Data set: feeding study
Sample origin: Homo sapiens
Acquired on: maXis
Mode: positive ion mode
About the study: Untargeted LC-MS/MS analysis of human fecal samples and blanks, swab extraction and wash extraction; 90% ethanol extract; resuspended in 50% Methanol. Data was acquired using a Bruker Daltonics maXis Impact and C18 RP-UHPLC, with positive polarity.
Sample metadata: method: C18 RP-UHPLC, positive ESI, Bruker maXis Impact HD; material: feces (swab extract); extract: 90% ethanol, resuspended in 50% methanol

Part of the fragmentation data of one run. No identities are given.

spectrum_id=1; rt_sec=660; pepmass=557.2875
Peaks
95.0841  29
97.0633  49
123.0404  49
123.0786  100
124.0858  87
137.0560  39
137.0946  45
139.0737  47
179.1050  25
181.0827  41
195.0973  37
237.1074  37
255.1198  25
295.1131  34
295.1514  40
311.1426  26
329.1521  26
557.2919  30

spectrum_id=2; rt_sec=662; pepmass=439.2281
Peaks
97.0636  22
111.0790  14
113.0576  18
121.1000  18
123.0402  33
123.0785  54
123.1161  21
124.0853  100
135.0811  15
137.0939  15
149.0939  13
193.0828  28
195.0979  15
207.0977  13
209.0767  14
237.1100  26
255.1215  17
437.2221  19

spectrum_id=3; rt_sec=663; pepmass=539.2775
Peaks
97.0633  28
109.1003  20
121.0993  20
123.0416  35
123.0787  48
124.0853  84
137.0958  17
139.0742  18
165.0896  17
169.0857  16
179.1043  18
181.0828  18
237.1075  24
281.2942  26
282.2762  100
283.2772  18
295.1514  26
539.2814  22

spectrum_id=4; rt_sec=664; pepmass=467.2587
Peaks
95.0850  15
107.0830  11
109.0625  11
109.1000  21
121.0999  15
123.0398  10
123.0805  28
123.1163  13
124.0854  100
137.0967  10
139.0775  11
151.1473  10
179.1050  10
209.0789  14
223.0915  9
235.1298  13
237.1077  11
465.2393  13

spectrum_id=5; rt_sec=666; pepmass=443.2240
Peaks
97.0634  56
101.0610  23
109.0637  21
113.0584  26
121.1001  27
123.0400  39
123.0789  100
123.1160  23
124.0854  90
137.0586  27
137.0950  36
139.0750  30
169.0853  28
179.1041  30
193.0838  23
197.0755  21
237.1069  27
255.1180  31

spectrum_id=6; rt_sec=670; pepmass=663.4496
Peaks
97.0637  4
113.0597  5
123.0406  3
123.0788  7
124.0857  4
137.0941  4
181.0851  4
383.1395  8
439.1995  25
440.2038  10
495.2625  100
496.2654  35
551.3239  66
552.3260  22
553.3262  4
607.3867  33
608.3873  18
663.4501  16

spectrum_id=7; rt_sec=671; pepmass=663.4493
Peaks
115.0739  4
123.0387  3
123.0797  8
124.0853  4
197.0768  4
255.1181  4
383.1407  11
439.2007  32
440.2022  10
495.2622  100
496.2648  37
497.2671  4
551.3245  68
552.3292  26
553.3290  4
607.3870  35
608.3888  14
663.4499  16

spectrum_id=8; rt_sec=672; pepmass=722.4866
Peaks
123.0782  9
139.0730  5
329.1535  5
439.2003  17
440.2043  5
495.2633  81
496.2673  23
497.2698  5
551.3250  100
552.3289  36
553.3328  7
607.3867  88
608.3913  40
609.3910  7
663.4500  69
664.4540  30
665.4567  6
685.4309  17

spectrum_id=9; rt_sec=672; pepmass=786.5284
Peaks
97.0634  8
121.0996  8
123.0793  15
124.0860  100
125.0888  13
137.0561  9
179.1042  7
197.0789  12
387.1934  7
495.2629  36
496.2640  16
551.3238  41
552.3253  20
607.3870  46
608.3887  17
609.3923  8
663.4463  42
664.4520  19

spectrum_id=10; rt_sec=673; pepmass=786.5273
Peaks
117.0892  6
122.0956  4
123.0401  8
123.0790  5
124.0858  100
125.0872  5
137.0560  4
181.0823  6
237.1094  7
439.2026  5
495.2633  25
496.2661  11
551.3247  41
552.3315  18
607.3860  39
608.3939  15
663.4497  44
664.4521  15

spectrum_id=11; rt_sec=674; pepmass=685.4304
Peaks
97.0642  4
101.0580  5
115.0748  4
123.0401  8
123.0794  6
137.0945  6
179.1037  5
181.0835  8
193.0798  5
209.0753  7
211.0925  4
255.1194  5
267.1169  4
295.1500  5
323.1448  4
329.1540  8
385.1809  6
685.4324  100

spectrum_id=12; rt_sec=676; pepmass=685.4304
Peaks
123.0387  15
123.0797  14
124.0859  15
137.0958  14
139.0722  20
179.1039  10
181.0818  13
181.1210  10
195.0991  15
197.0758  13
237.1090  10
255.1186  14
311.1441  13
323.1482  11
329.1569  20
369.1870  14
381.1824  14
685.4302  100

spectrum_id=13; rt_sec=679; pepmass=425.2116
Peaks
95.0831  15
109.0996  29
121.1001  28
123.0407  39
123.0795  44
124.0861  100
135.1162  19
137.0953  21
139.0733  14
149.1337  16
151.0721  17
163.0734  19
177.0911  18
181.0820  17
195.0981  17
235.1311  16
237.1066  39
293.1330  15

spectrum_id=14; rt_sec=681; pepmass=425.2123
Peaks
109.0999  18
119.0837  13
121.0996  20
123.0414  26
123.0795  55
124.0850  100
125.0895  13
135.1153  16
137.0945  24
139.0743  19
151.0762  13
157.0864  14
177.0873  27
179.0658  13
179.1041  23
209.0773  16
237.1094  22
295.1503  14

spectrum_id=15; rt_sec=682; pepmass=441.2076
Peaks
97.0651  31
99.0445  20
109.0633  23
123.0398  29
123.0790  89
124.0859  100
137.0566  28
137.0948  29
177.0888  28
179.1032  27
181.0822  22
193.0825  37
195.0971  19
209.0760  21
223.0923  28
237.1060  19
255.1186  19
439.2351  21

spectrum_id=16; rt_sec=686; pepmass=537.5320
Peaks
109.1004  2
123.0401  2
123.0791  8
124.0846  7
137.0947  4
181.0821  2
181.1208  3
251.1239  2
281.2939  16
282.2773  100
283.2809  25
299.3047  21
300.3059  4
537.5291  3

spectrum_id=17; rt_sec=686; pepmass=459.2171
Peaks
97.0636  24
99.0418  25
109.0659  14
109.0986  15
115.0740  27
121.0988  38
123.0407  23
123.0794  100
123.1153  19
124.0858  49
137.0567  17
137.0963  31
139.0752  28
153.0883  18
181.0823  16
183.0630  18
255.1184  14
269.1338  15

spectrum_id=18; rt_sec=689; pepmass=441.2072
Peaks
95.0849  17
97.0629  22
99.0417  16
109.0641  18
109.1002  29
113.0584  20
121.0987  14
123.0396  20
123.0787  56
124.0857  100
137.0576  18
137.0953  26
179.1020  20
181.0837  18
197.0770  27
209.0762  15
251.1280  23
267.1201  16

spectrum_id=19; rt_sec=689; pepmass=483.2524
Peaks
97.0632  24
107.0851  13
121.0626  14
121.0996  17
123.0402  42
123.0790  43
124.0858  100
125.0594  17
137.0570  18
137.0959  18
138.0951  12
177.0884  14
181.0815  18
195.0966  20
237.1075  28
251.1249  16
255.1182  16
481.2531  19

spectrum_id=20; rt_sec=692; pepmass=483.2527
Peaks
97.0648  24
109.1009  16
113.0570  11
123.0388  16
123.0787  43
124.0856  100
137.0573  12
137.0950  12
177.0860  15
179.1036  10
181.0822  12
209.0752  11
223.0921  10
235.1271  10
237.1085  12
295.1519  10
296.1525  10
481.2738  13

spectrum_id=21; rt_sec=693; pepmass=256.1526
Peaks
95.0848  13
99.0448  7
100.0763  9
105.0680  7
109.0631  8
109.1004  27
111.0791  17
121.0980  11
122.0718  11
123.0790  22
131.0860  7
135.0783  8
137.0946  100
138.0974  10
139.0739  35
149.0984  7
179.1050  27
256.1534  8

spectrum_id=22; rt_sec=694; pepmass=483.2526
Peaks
97.0638  22
99.0436  13
113.0575  13
115.0740  12
121.1011  14
123.0406  22
123.0789  48
124.0856  100
125.0887  13
137.0938  13
139.0734  17
149.1306  14
179.0662  15
179.1068  14
181.0819  14
193.0817  12
237.1079  15
481.2364  18

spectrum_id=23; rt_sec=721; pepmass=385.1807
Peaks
99.0437  13
121.0594  14
123.0408  36
123.0794  16
138.0614  13
151.0731  11
179.0661  20
181.0827  32
183.0610  42
195.0978  25
197.0761  25
209.0773  12
223.0957  11
225.0710  12
237.1055  16
253.1021  19
255.1189  100
383.1935  13

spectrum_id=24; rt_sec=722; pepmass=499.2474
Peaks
123.0408  100
123.0800  28
124.0847  25
137.0558  38
181.0817  59
183.0616  31
195.0983  24
197.0748  24
209.0784  40
235.1306  30
237.1093  49
251.1244  32
255.1192  47
267.1147  23
295.1508  25
309.1650  24
497.2617  32
499.2462  28

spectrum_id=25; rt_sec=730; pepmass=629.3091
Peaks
123.0406  87
137.0571  44
181.0837  53
183.0612  48
195.0977  41
197.0769  65
209.0759  56
223.0922  30
237.1092  40
251.1252  36
253.1021  29
255.1194  59
295.1502  44
311.1479  37
323.1430  44
325.1622  34
329.1555  100
341.1529  30

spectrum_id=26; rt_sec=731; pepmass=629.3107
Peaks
123.0415  78
137.0561  46
181.0807  50
183.0601  33
195.0984  32
197.0779  45
209.0758  73
223.0923  30
237.1070  30
255.1181  52
283.1133  25
309.1274  25
311.1421  44
323.1453  39
325.1600  40
327.1361  30
329.1555  100
341.1561  38

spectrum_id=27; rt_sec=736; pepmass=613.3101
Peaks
123.0403  100
137.0561  34
181.0809  71
193.0817  36
195.0990  62
197.0757  36
209.0773  68
235.1300  32
237.1080  46
251.1233  34
255.1177  33
295.1491  57
309.1637  35
311.1445  52
329.1536  67
341.1550  56
611.2999  36
611.3284  36

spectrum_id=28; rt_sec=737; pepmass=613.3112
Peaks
123.0411  82
137.0552  49
181.0811  63
193.0827  38
195.0991  49
197.0771  35
209.0767  71
223.0921  40
237.1083  63
251.1249  34
253.1029  35
253.1391  31
255.1176  59
295.1490  67
309.1628  33
311.1431  74
329.1550  100
341.1555  45

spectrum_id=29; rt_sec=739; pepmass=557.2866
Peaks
123.0407  100
137.0565  29
179.0658  41
181.0826  70
195.0995  41
197.0763  38
209.0774  51
223.0953  34
237.1086  43
251.1215  31
253.1017  23
255.1205  35
267.1191  29
295.1154  23
295.1491  36
311.1445  27
313.1593  25
555.3027  22

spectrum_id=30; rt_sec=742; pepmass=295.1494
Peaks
123.0418  9
123.0778  6
137.0582  7
153.0504  5
163.0729  8
179.0660  100
180.0715  7
181.0823  7
195.0979  22
221.1148  14
223.0979  5
235.0919  13
235.1278  6
237.1078  83
238.1113  8
293.1333  25
293.1702  9
295.1464  24

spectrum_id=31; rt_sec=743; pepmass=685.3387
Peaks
123.0407  100
137.0565  52
181.0825  54
183.0631  29
197.0768  41
209.0772  62
223.0914  47
237.1078  41
255.1182  60
267.1183  43
295.1491  41
325.1590  32
329.1552  80
341.1555  30
369.1874  43
381.1855  30
385.1780  36
683.3377  30

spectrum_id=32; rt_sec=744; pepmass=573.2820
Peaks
123.0401  100
137.0563  45
181.0835  43
195.0977  37
197.0768  49
209.0780  32
211.0929  23
223.0928  24
237.1074  37
253.1019  31
255.1191  63
267.1187  28
283.1112  23
295.1491  35
311.1464  26
329.1536  57
571.2614  23
573.2808  27

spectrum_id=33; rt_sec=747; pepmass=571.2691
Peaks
121.0607  26
123.0403  100
137.0556  37
181.0829  62
193.0824  24
195.0977  51
197.0771  33
209.0775  73
223.0908  30
237.1088  44
251.1223  25
255.1175  33
267.1183  39
295.1506  26
311.1447  31
313.1561  28
329.1564  75
569.2883  31

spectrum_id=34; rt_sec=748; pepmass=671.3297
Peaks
123.0413  81
137.0560  53
181.0819  56
195.0983  36
197.0774  60
209.0761  81
223.0942  40
237.1082  64
255.1175  50
267.1168  35
295.1492  39
311.1438  68
329.1557  100
353.1558  40
367.1732  34
369.1833  47
397.1800  30
669.3364  47

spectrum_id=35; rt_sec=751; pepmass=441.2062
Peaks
123.0404  100
137.0563  26
179.0667  41
181.0817  41
183.0604  38
193.0832  26
195.0978  40
197.0756  35
209.0777  63
221.1146  26
235.1281  34
237.1079  95
251.1230  42
255.1177  65
267.1180  35
283.1138  26
295.1490  26
441.2068  25

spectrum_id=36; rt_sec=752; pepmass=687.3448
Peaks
123.0396  81
137.0558  76
181.0820  55
183.0595  40
197.0780  61
209.0779  66
237.1085  47
255.1184  53
311.1465  37
325.1604  42
329.1546  100
341.1572  38
369.1817  34
381.1834  39
385.1877  37
387.1935  34
685.3412  37
685.4412  51

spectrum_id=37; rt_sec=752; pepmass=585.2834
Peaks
123.0400  77
137.0561  46
181.0811  56
183.0614  23
193.0829  32
195.0966  41
197.0769  49
209.0778  75
211.0920  31
235.1273  23
255.1184  45
267.1164  46
295.1501  37
311.1438  43
323.1485  25
327.1403  38
329.1540  100
341.1559  37

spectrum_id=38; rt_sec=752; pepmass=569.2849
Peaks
123.0409  100
137.0566  41
179.1025  31
181.0813  46
193.0819  36
197.0777  35
209.0767  57
223.0951  24
237.1073  43
253.1053  26
255.1203  29
295.1136  25
295.1508  45
311.1459  32
313.1609  28
329.1536  42
567.2713  30
569.2845  34

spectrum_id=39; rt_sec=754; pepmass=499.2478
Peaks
123.0397  100
137.0571  21
177.0875  21
179.0642  29
181.0821  52
183.0610  24
193.0804  23
195.0982  36
197.0782  45
209.0764  29
223.0919  26
237.1080  49
251.1233  32
253.1022  25
255.1188  30
267.1200  32
295.1503  43
497.2682  22

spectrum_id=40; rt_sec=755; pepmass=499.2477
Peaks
123.0399  100
137.0551  36
179.0672  26
181.0816  60
193.0826  32
195.0974  38
197.0776  39
209.0760  36
221.1142  22
223.0927  41
235.1302  27
237.1081  63
255.1179  39
267.1184  30
295.1488  41
309.1646  26
497.2665  35
499.2495  29

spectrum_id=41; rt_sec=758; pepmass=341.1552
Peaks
123.0416  29
137.0551  11
165.0504  9
177.0901  8
181.0814  19
183.0614  56
193.0818  12
209.0775  100
210.0819  11
211.0947  12
225.1101  9
235.1306  10
249.1123  8
255.1178  9
311.1028  8
339.1385  16
339.1744  16
341.1548  32

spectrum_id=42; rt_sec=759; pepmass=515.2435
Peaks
121.0618  28
123.0410  100
137.0558  53
181.0829  52
193.0834  29
195.0977  48
197.0773  70
209.0767  70
211.0930  24
237.1098  54
253.1019  27
255.1191  53
267.1215  41
269.1312  24
295.1506  29
311.1476  28
513.2648  30
515.2504  35

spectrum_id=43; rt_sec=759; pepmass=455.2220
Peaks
123.0402  100
137.0563  34
177.0878  25
179.1066  20
181.0820  46
183.0598  25
193.0812  31
195.0992  24
197.0756  21
209.0779  83
221.1128  27
223.0922  31
237.1080  35
251.1229  24
267.1183  51
281.1349  20
295.1479  34
455.2205  20

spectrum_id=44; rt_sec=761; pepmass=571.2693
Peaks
123.0407  100
137.0561  39
179.0676  29
181.0824  70
195.0985  43
197.0777  54
209.0771  59
237.1092  55
251.1228  39
255.1198  45
267.1202  35
295.1505  31
311.1448  49
313.1591  28
323.1436  32
325.1604  30
329.1566  41
569.2868  39

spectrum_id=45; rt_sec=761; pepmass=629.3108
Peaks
123.0407  57
137.0557  45
181.0823  36
193.0809  31
195.0993  41
197.0763  55
209.0784  74
211.0932  31
253.1023  38
255.1193  46
295.1516  40
309.1288  36
311.1459  55
313.1634  29
323.1507  29
329.1543  100
341.1554  35
627.3299  30

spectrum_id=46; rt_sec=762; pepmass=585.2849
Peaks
123.0410  100
137.0565  35
181.0824  59
195.0977  28
197.0775  58
209.0758  67
211.0912  26
223.0922  32
237.1093  28
255.1180  52
267.1207  29
295.1485  42
309.1699  26
311.1457  52
329.1545  80
341.1558  27
583.2777  25
585.2852  33

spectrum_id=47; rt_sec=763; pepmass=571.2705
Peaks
123.0399  100
137.0560  49
179.0666  31
181.0813  61
193.0821  35
195.0971  44
197.0770  60
209.0781  69
223.0953  47
235.1297  36
237.1071  46
251.1241  37
255.1182  43
281.1335  36
311.1439  53
323.1459  34
329.1569  74
569.2951  48

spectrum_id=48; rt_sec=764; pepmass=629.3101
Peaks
123.0406  82
137.0561  46
181.0815  69
193.0806  28
195.0980  56
197.0779  67
209.0769  62
223.0936  40
235.1291  35
237.1091  46
253.1040  30
255.1183  45
295.1494  28
311.1456  37
323.1428  48
329.1559  100
341.1545  41
357.1502  27

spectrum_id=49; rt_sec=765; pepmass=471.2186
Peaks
123.0409  59
137.0562  22
179.0675  25
179.1036  19
181.0821  59
183.0598  22
193.0828  19
197.0775  43
207.0977  29
209.0771  100
223.0930  34
235.1277  19
237.1096  26
251.0858  20
255.1191  44
267.1166  34
281.1339  30
325.1597  27

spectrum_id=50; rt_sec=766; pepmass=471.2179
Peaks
123.0416  87
179.0660  22
181.0819  62
195.0994  43
197.0782  44
207.0979  20
209.0779  100
211.0945  22
223.0917  33
237.1071  45
251.0902  21
253.1038  22
255.1198  37
265.1038  26
267.1209  38
283.1171  21
325.1587  20
469.2360  24

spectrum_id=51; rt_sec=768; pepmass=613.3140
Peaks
123.0416  99
137.0564  63
181.0816  56
193.0827  29
195.0983  34
197.0774  65
209.0780  72
237.1097  39
251.1253  32
255.1186  40
267.1194  32
295.1497  57
309.1654  35
311.1432  59
323.1471  30
329.1561  100
611.3072  30
613.3171  41

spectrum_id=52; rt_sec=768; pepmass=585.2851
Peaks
123.0402  100
181.0829  64
195.0961  48
197.0769  79
209.0787  84
211.0914  44
223.0936  51
251.1253  44
253.1056  48
255.1180  57
267.1160  47
295.1507  75
311.1432  91
323.1481  48
325.1608  56
327.1384  48
329.1538  99
341.1543  45

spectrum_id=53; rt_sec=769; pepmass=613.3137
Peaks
123.0404  100
137.0574  67
181.0831  61
193.0838  35
195.0983  41
197.0784  48
209.0789  61
223.0932  47
237.1098  48
253.1034  37
255.1190  57
267.1173  34
295.1511  52
311.1439  73
323.1447  47
329.1559  73
341.1562  42
613.3166  40

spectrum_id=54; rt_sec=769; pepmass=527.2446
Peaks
121.0631  28
123.0412  100
137.0570  29
181.0816  33
193.0837  33
195.0976  38
197.0780  33
209.0779  47
221.1126  31
223.0930  45
235.1291  32
237.1096  37
255.1208  25
267.1189  32
269.1338  27
281.1364  27
295.1491  36
525.2877  30

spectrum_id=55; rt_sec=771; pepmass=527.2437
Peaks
123.0400  100
137.0560  30
179.0669  26
181.0836  55
193.0819  33
195.0970  29
209.0784  73
221.1149  25
223.0937  47
237.1093  60
251.0880  26
267.1169  25
279.1194  27
281.1365  24
283.1141  27
295.1497  26
329.1529  24
525.2846  28

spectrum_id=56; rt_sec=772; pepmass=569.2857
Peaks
123.0407  100
137.0565  52
181.0827  49
183.0611  29
195.0980  48
197.0774  50
209.0783  63
223.0933  31
237.1089  32
251.1226  29
267.1194  41
279.1174  28
295.1151  31
295.1493  40
311.1473  31
323.1447  34
325.1570  27
329.1540  61

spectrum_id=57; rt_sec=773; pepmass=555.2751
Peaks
123.0410  100
137.0560  45
179.0683  48
181.0826  74
195.0975  53
197.0767  35
207.0989  36
209.0779  73
223.0939  45
237.1088  49
251.1258  41
255.1174  35
267.1186  41
295.1509  58
309.1279  37
311.1448  49
553.2864  42
555.2821  42

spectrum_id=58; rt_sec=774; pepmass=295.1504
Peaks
123.0416  13
137.0556  7
137.0950  5
163.0712  5
179.0667  100
179.1030  7
180.0708  8
195.0979  23
207.0988  6
223.0956  9
233.1160  5
235.0921  11
235.1296  15
237.1081  82
238.1123  9
293.1346  15
293.1713  8
295.1506  26

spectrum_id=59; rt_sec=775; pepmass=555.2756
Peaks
123.0406  100
177.0879  33
179.0674  33
181.0821  64
193.0835  40
195.0989  42
197.0761  44
209.0772  58
223.0947  29
237.1098  64
251.1243  36
253.1046  31
255.1198  35
295.1517  42
311.1439  47
313.1580  30
553.2925  39
555.2733  42

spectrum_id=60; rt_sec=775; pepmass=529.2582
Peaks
123.0406  100
137.0571  43
181.0832  42
193.0831  42
195.0962  33
197.0772  50
209.0782  86
211.0936  34
237.1075  43
239.0880  28
251.1234  40
255.1190  40
267.1188  36
281.1387  28
283.1142  30
295.1524  29
329.1569  28
529.2583  31

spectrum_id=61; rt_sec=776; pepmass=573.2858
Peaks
123.0408  100
137.0562  52
181.0831  95
183.0624  44
195.0971  50
197.0775  70
209.0792  39
223.0925  33
237.1079  61
251.1251  35
253.1035  31
255.1184  49
267.1182  29
283.1138  26
295.1495  42
311.1467  47
329.1549  69
571.3037  32

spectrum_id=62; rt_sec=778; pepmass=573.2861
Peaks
123.0414  100
137.0569  60
179.0658  29
181.0835  62
193.0830  29
195.0976  41
197.0773  61
209.0772  39
211.0928  28
223.0948  29
237.1080  46
253.1032  32
255.1201  77
295.1512  45
311.1458  33
325.1606  31
329.1570  88
573.2829  29

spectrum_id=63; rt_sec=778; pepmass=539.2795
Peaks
123.0408  100
137.0569  29
179.0656  28
181.0842  60
193.0836  41
195.0974  39
197.0782  36
209.0782  36
221.1138  34
223.0921  67
235.1304  42
237.1098  52
251.1234  45
267.1176  31
295.1160  28
295.1494  48
537.2689  32
539.2785  43

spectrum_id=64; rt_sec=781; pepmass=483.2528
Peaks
123.0413  100
137.0562  45
163.0727  30
177.0907  32
179.0661  34
179.1019  37
181.0825  54
193.0837  30
195.0987  41
209.0783  59
223.0937  39
235.1322  28
237.1081  76
255.1196  34
295.1512  32
351.1767  34
481.2391  46
483.2546  55

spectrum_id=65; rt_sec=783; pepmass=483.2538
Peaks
123.0410  100
137.0564  35
165.0516  33
179.0664  32
181.0815  42
193.0841  34
195.0993  41
197.0783  29
209.0777  77
223.0924  41
235.1296  32
237.1102  78
251.1235  28
255.1201  32
295.1502  42
351.1767  25
481.2667  30
483.2522  37

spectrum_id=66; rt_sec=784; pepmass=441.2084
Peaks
123.0411  100
137.0571  52
177.0871  32
179.0667  30
181.0827  75
183.0613  34
195.0970  33
197.0760  48
209.0779  50
235.1307  29
237.1082  81
251.1261  49
253.1060  34
255.1169  38
267.1210  32
295.1497  38
439.2285  49
441.2088  37

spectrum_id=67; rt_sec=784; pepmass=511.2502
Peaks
123.0412  100
179.0681  28
181.0821  64
193.0834  37
195.0995  49
197.0769  38
209.0779  50
221.1134  36
223.0939  30
237.1092  48
251.1239  47
253.1036  31
253.1409  29
267.1196  51
295.1508  31
309.1635  34
509.2589  49
511.2492  39

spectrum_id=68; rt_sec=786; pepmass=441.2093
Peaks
123.0413  100
137.0567  41
177.0872  49
179.0674  47
179.1055  36
181.0824  62
193.0830  38
195.0987  64
197.0781  53
209.0786  54
223.0941  38
235.1299  43
237.1094  74
251.1233  52
255.1190  61
267.1196  69
295.1537  36
439.2245  59

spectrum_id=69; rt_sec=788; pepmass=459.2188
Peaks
121.0599  34
123.0410  100
137.0563  40
165.0544  26
181.0818  58
183.0620  54
193.0832  28
195.0972  27
197.0768  64
209.0767  35
211.0938  23
237.1084  30
255.1194  77
269.1360  50
325.1627  23
329.1591  38
457.2358  38
459.2240  25

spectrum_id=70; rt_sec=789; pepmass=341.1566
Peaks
97.0642  13
109.1003  11
121.0611  11
123.0420  27
123.0804  17
137.0583  10
137.0956  15
139.0725  10
165.0506  13
181.0817  17
183.0628  50
193.0841  12
209.0780  100
211.0930  14
255.1196  12
339.1400  22
339.1781  14
341.1560  22

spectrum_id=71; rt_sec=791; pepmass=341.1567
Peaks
97.0657  13
109.1000  13
121.0617  14
123.0412  32
123.0808  17
137.0586  13
139.0710  12
165.0482  12
181.0822  14
183.0627  45
193.0821  13
209.0786  100
211.0944  19
235.1292  14
255.1204  14
339.1413  23
339.1769  27
341.1563  27

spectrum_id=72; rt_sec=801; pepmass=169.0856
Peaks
70.9578  5
79.0532  10
81.0701  8
83.9300  5
84.9592  100
86.9523  7
88.9055  7
91.0549  6
97.9690  6
98.9755  6
102.9699  17
109.0642  7
113.9630  7
115.0075  14
123.0804  15
124.0856  6
126.9662  7

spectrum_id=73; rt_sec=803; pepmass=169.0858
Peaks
67.9350  5
72.9381  15
81.0679  4
84.9593  100
88.9069  5
88.9518  10
102.9701  9
113.9624  7
123.0794  17
124.0835  8
130.9717  5
140.9500  5
